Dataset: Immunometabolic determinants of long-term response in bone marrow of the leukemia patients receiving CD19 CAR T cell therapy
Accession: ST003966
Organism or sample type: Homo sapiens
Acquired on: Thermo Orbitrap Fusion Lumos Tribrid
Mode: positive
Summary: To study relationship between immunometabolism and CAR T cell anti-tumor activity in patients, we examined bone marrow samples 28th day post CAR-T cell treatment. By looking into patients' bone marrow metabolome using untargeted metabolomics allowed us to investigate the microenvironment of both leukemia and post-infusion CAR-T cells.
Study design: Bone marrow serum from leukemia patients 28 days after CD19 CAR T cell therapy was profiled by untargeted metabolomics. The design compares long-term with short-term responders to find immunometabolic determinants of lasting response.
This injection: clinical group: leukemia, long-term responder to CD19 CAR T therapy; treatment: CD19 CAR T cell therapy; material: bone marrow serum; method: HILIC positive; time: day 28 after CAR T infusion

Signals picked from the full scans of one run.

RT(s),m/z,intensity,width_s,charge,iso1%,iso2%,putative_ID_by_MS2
336,452.277,2.1e6,3,1,28,-,LPE 16:1; C21H42NO7P [M+H]+
337,111.055,7.1e6,2,-,-,-,C5H7N2O+
339,512.334,4.3e6,5,1,27,5,
340,583.255,2.4e6,3,1,35,8,
340,74.096,9.6e6,22,1,5,-,
341,247.167,4.6e6,10,1,12,-,
342,286.201,2.9e7,2,1,15,1,CAR 8:1; C15H27NO4 [M+H]+
342,226.094,6.0e6,5,1,8,-,C8H12N5O3+
342,152.057,3.1e6,5,1,5,-,
342,118.123,3.0e6,11,1,7,-,C6H16NO+
344,414.300,1.5e7,2,1,27,4,C26H40NO3+
344,432.311,5.7e6,2,1,29,5,Glycoursodeoxycholic acid; C26H43NO5 [M+H-H2O]+
344,450.321,5.3e6,2,1,26,-,C26H44NO5+
344,472.303,2.3e6,2,1,30,-,
346,104.107,5.5e8,3,1,0,-,
346,105.110,3.0e7,2,1,2,-,
346,105.110,3.1e7,3,1,2,-,
346,299.139,2.1e6,4,1,22,-,
347,104.107,4.5e8,2,1,0,-,
349,260.186,2.4e7,3,1,14,1,
349,118.123,2.8e6,8,-,-,-,C6H16NO+
355,74.096,4.9e6,9,-,-,-,
355,104.107,2.1e7,2,-,-,-,C5H14NO+
358,280.154,2.0e6,2,1,15,-,Phenylacetyl-carnitine; C15H22NO4 [M]+
360,246.170,3.4e6,3,1,12,-,
362,104.107,3.3e6,3,-,-,-,Choline; C5H14NO [M]+
363,319.165,2.5e6,3,1,17,2,C17H23N2O4+
365,265.118,8.2e6,3,1,13,1,Phenylacetylglutamine; C13H16N2O4 [M+H]+
366,172.133,7.1e7,4,1,9,-,
366,154.123,8.9e6,4,1,10,-,C9H16NO+
370,173.128,2.4e6,4,1,8,-,
370,265.118,5.2e6,2,1,15,-,
371,104.107,2.2e6,5,-,-,-,Choline; C5H14NO [M]+
372,509.335,2.0e6,2,1,28,5,C24H50N2O7P+
372,264.160,1.4e7,27,1,16,1,C15H22NO3+
374,118.123,5.3e6,7,1,6,-,C6H16NO+
376,232.155,3.3e7,4,1,11,1,C11H22NO4+
378,267.059,3.5e6,3,1,10,-,
379,103.087,3.0e6,3,1,5,-,C4H11N2O+
379,106.086,2.4e6,11,1,5,-,Diethanolamine; C4H11NO2 [M+H]+
